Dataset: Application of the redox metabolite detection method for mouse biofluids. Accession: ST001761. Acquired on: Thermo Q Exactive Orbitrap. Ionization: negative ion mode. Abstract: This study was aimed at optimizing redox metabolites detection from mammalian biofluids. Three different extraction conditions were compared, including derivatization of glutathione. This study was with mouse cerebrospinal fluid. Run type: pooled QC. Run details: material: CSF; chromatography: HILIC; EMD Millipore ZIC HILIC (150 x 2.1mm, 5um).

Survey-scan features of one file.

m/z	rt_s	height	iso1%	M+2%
156.908	1228	2.5e4	-	-
450.817	1228	2.0e4	-	-
249.171	1228	1.8e4	-	-
123.009	1228	1.6e4	-	-
151.051	1228	1.6e4	-	-
394.965	1230	9.8e4	-	-
220.887	1230	4.0e4	-	-
182.931	1230	2.0e4	-	-
102.064	1230	1.6e4	-	-
114.952	1230	1.6e4	-	-
178.934	1231	3.6e4	-	-
160.949	1231	2.0e4	-	-
250.919	1231	1.7e4	-	-
522.804	1231	1.6e4	-	-
260.880	1232	3.2e4	-	-
187.061	1233	2.1e4	-	-
127.015	1233	1.9e4	-	-
398.840	1233	1.8e4	-	-
138.942	1234	6.7e4	-	-
96.978	1234	6.3e4	-	-
326.852	1234	3.2e4	-	-
410.825	1234	2.7e4	-	-
368.871	1234	1.6e4	-	-
364.991	1236	3.0e4	-	-
191.020	1236	2.0e4	-	-
179.989	1236	1.6e4	-	-
355.878	1236	1.6e4	-	-
246.904	1236	1.5e4	-	-
332.063	1237	2.6e4	-	-
306.985	1237	2.5e4	-	-
416.947	1237	1.6e4	-	-
330.047	1237	1.6e4	-	-
213.150	1237	1.8e4	-	-
116.960	1239	1.3e5	-	-
152.044	1240	2.1e4	-	-
173.118	1240	1.9e4	-	-
294.135	1240	1.9e4	-	-
222.924	1240	1.7e4	-	-
225.025	1240	1.6e4	-	-
130.087	1240	1.5e4	-	-
166.023	1242	2.4e4	-	-
210.926	1242	2.1e4	-	-
332.868	1242	2.0e4	-	-
149.061	1242	1.9e4	-	-
123.045	1242	1.9e4	-	-
197.155	1242	1.8e4	-	-
221.118	1242	1.6e4	-	-
127.051	1242	1.5e4	-	-
238.889	1243	5.2e4	-	-
134.047	1243	2.5e4	-	-
165.997	1243	2.2e4	-	-
151.051	1243	1.6e4	-	-
179.056	1243	1.5e4	-	-
392.835	1244	2.2e4	-	-
227.071	1245	1.8e4	-	-
139.077	1245	1.8e4	-	-
96.960	1245	1.7e4	-	-
75.045	1245	1.6e4	-	-
141.056	1245	1.6e4	-	-
89.061	1245	1.6e4	-	-
227.129	1246	1.7e4	-	-
163.040	1246	1.7e4	-	-
240.059	1246	1.6e4	-	-
196.936	1246	1.6e4	-	-
201.113	1248	2.5e4	-	-
126.093	1249	1.7e4	-	-
476.818	1249	1.7e4	-	-
134.047	1249	1.6e4	-	-
198.990	1249	1.5e4	-	-
368.870	1249	1.5e4	-	-
89.043	1251	1.6e4	-	-
310.886	1251	1.6e4	-	-
126.020	1252	2.1e4	-	-
116.072	1254	1.7e4	-	-
364.991	1255	2.9e4	-	-
396.961	1255	2.5e4	-	-
416.948	1255	2.1e4	-	-
306.985	1255	1.9e4	-	-
179.056	1255	1.6e4	-	-
139.040	1257	1.6e4	-	-
102.064	1257	1.6e4	-	-
221.182	1258	2.3e4	-	-
